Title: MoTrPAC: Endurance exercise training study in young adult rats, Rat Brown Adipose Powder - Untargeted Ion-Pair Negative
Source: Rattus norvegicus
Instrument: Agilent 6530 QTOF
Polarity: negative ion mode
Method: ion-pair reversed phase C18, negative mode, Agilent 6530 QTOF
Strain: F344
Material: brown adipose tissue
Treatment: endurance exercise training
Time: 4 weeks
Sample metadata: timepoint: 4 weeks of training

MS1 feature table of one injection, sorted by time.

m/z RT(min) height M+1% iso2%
817.050 13.50 4.5e3 - -
628.034 13.50 3.9e3 - -
706.044 13.50 3.7e3 - -
847.053 13.50 3.7e3 - -
650.030 13.50 3.6e3 - -
841.050 13.50 3.4e3 - -
578.033 13.50 3.0e3 - -
588.023 13.50 3.0e3 - -
654.042 13.50 3.0e3 - -
437.002 13.50 2.9e3 - -
481.010 13.50 2.7e3 - -
877.063 13.50 2.5e3 - -
443.003 13.50 2.3e3 - -
828.049 13.50 2.2e3 - -
619.028 13.52 8.1e3 - -
651.032 13.52 7.1e3 47 -
695.034 13.52 6.7e3 - -
657.037 13.52 6.2e3 - -
753.044 13.52 6.0e3 64 -
729.040 13.52 5.9e3 - -
655.038 13.52 5.6e3 61 -
801.048 13.52 5.5e3 - -
769.046 13.52 5.2e3 - -
771.044 13.52 5.2e3 - -
795.045 13.52 4.8e3 - -
809.046 13.52 4.6e3 - -
571.017 13.52 4.5e3 - -
607.024 13.52 4.3e3 - -
813.051 13.52 4.2e3 - -
839.051 13.52 4.1e3 - -
495.010 13.52 4.0e3 - -
688.046 13.52 3.3e3 - -
756.047 13.52 3.3e3 - -
853.054 13.52 3.1e3 - -
780.050 13.52 3.1e3 - -
704.044 13.52 3.1e3 - -
606.022 13.52 3.0e3 - -
636.038 13.52 2.8e3 - -
859.053 13.52 2.7e3 - -
570.017 13.52 2.6e3 - -
592.032 13.52 2.6e3 - -
637.021 13.53 7.0e3 - -
751.041 13.53 6.6e3 - -
701.036 13.53 6.5e3 - -
733.039 13.53 6.5e3 - -
673.040 13.53 6.1e3 - -
731.037 13.53 5.8e3 - -
805.048 13.53 5.1e3 - -
591.021 13.53 4.9e3 - -
781.046 13.53 4.9e3 - -
807.048 13.53 4.8e3 - -
541.009 13.53 4.7e3 - -
811.049 13.53 4.2e3 - -
829.049 13.53 3.9e3 55 101
608.033 13.53 3.8e3 - -
666.035 13.53 3.7e3 - -
630.028 13.53 3.7e3 - -
660.040 13.53 3.6e3 - -
626.031 13.53 3.4e3 - -
867.057 13.53 3.2e3 - -
786.053 13.53 3.0e3 - -
736.053 13.53 2.9e3 - -
602.026 13.53 2.9e3 - -
768.047 13.53 2.8e3 - -
693.037 13.55 7.1e3 - -
683.034 13.55 7.1e3 - -
679.037 13.55 6.2e3 - -
745.035 13.55 6.1e3 65 104
705.039 13.55 5.8e3 - -
685.032 13.55 5.4e3 - -
761.043 13.55 5.3e3 - -
717.040 13.55 5.0e3 62 -
763.041 13.55 5.0e3 - -
603.019 13.55 4.8e3 - -
837.052 13.55 4.6e3 - -
722.045 13.55 4.1e3 - -
845.059 13.55 3.8e3 - -
489.008 13.55 3.7e3 - -
664.039 13.55 3.6e3 - -
740.049 13.55 3.6e3 - -
698.042 13.55 3.5e3 - -
590.037 13.55 2.6e3 - -
812.039 13.55 2.6e3 - -
883.062 13.55 2.6e3 - -
889.061 13.55 2.5e3 57 85
852.054 13.55 2.1e3 - -
715.036 13.57 6.9e3 - -
687.034 13.57 6.2e3 52 -
723.040 13.57 6.0e3 - -
719.039 13.57 5.8e3 - -
755.044 13.57 5.5e3 - -
639.029 13.57 5.4e3 - -
699.036 13.57 5.4e3 - -
823.049 13.57 4.2e3 - -
825.052 13.57 3.9e3 - -
712.047 13.57 3.6e3 - -
682.036 13.57 3.5e3 - -
816.058 13.57 2.6e3 - -
580.026 13.57 2.6e3 - -
622.035 13.57 2.4e3 - -
412.997 13.57 2.3e3 - -
828.061 13.57 2.3e3 - -
862.065 13.57 2.3e3 - -
713.033 13.58 6.2e3 - -
779.046 13.58 5.5e3 - -
737.040 13.58 5.4e3 62 -
791.045 13.58 5.2e3 59 -
783.053 13.58 5.2e3 - -
819.052 13.58 4.3e3 64 -
742.044 13.58 3.9e3 - -
728.044 13.58 3.7e3 - -
748.046 13.58 3.5e3 - -
612.034 13.58 3.4e3 - -
475.001 13.58 3.4e3 - -
594.032 13.58 3.2e3 - -
800.061 13.58 2.6e3 - -
840.054 13.58 2.4e3 - -
796.057 13.58 2.4e3 - -
592.022 13.58 2.4e3 - -
510.129 13.60 7.8e3 - -
532.111 13.60 7.3e3 - -
759.039 13.60 6.3e3 53 -
787.047 13.60 6.3e3 57 90
625.022 13.60 5.7e3 - -
775.044 13.60 5.2e3 - -
617.019 13.60 5.2e3 - -
617.085 13.60 5.1e3 - -
699.027 13.60 5.0e3 69 -
559.012 13.60 4.0e3 - -
690.044 13.60 3.9e3 - -
694.041 13.60 3.7e3 - -
634.028 13.60 3.7e3 - -
744.045 13.60 3.5e3 - -
684.036 13.60 3.5e3 - -
782.051 13.60 3.0e3 - -
458.996 13.60 2.6e3 - -
665.036 13.62 6.7e3 - -
739.041 13.62 6.1e3 - -
765.043 13.62 5.9e3 - -
644.036 13.62 3.5e3 - -
770.052 13.62 3.5e3 - -
861.060 13.62 3.3e3 - -
839.063 13.62 3.0e3 - -
800.051 13.62 2.9e3 - -
477.004 13.62 2.4e3 - -
449.002 13.62 2.4e3 - -
872.049 13.62 2.2e3 - -
711.036 13.63 6.4e3 - -
675.036 13.63 6.3e3 - -
473.267 13.63 6.2e3 36 -
667.022 13.63 4.7e3 - -
678.039 13.63 4.0e3 - -
730.043 13.63 3.9e3 - -
664.033 13.63 3.8e3 - -
784.054 13.63 3.5e3 - -
714.038 13.63 3.4e3 - -
614.024 13.63 3.4e3 - -
732.044 13.63 3.0e3 - -
736.045 13.63 3.0e3 - -
686.038 13.63 3.0e3 - -
869.062 13.63 3.0e3 - -
642.039 13.63 2.9e3 - -
778.047 13.63 2.9e3 - -
802.053 13.63 2.6e3 - -
856.059 13.63 2.3e3 - -
832.062 13.63 2.2e3 - -
874.057 13.63 2.1e3 - -
445.199 13.65 7.2e3 - -
649.029 13.65 5.7e3 - -
652.033 13.65 3.8e3 - -
684.042 13.65 3.6e3 - -
764.044 13.65 3.4e3 - -
818.058 13.65 3.0e3 - -
871.067 13.65 3.0e3 - -
638.028 13.65 2.8e3 - -
814.053 13.65 2.8e3 - -
664.355 13.65 2.3e3 - -
537.009 13.67 4.4e3 - -
710.046 13.67 3.8e3 - -
724.043 13.67 3.7e3 - -
696.038 13.67 3.7e3 - -
740.043 13.67 3.5e3 - -
662.037 13.67 3.5e3 - -
772.049 13.67 3.3e3 - -
762.046 13.67 3.3e3 - -
776.048 13.67 3.2e3 - -
826.037 13.67 3.0e3 - -
456.997 13.67 2.9e3 - -
820.061 13.67 2.8e3 - -
798.056 13.67 2.7e3 - -
810.056 13.67 2.7e3 - -
808.060 13.67 2.5e3 - -
844.062 13.67 2.4e3 - -
362.158 13.68 8.7e3 - -
741.041 13.68 6.6e3 - -
725.038 13.68 6.2e3 - -
655.018 13.68 5.3e3 - -
821.057 13.68 4.3e3 - -
430.291 13.68 3.2e3 - -
824.057 13.68 2.8e3 - -
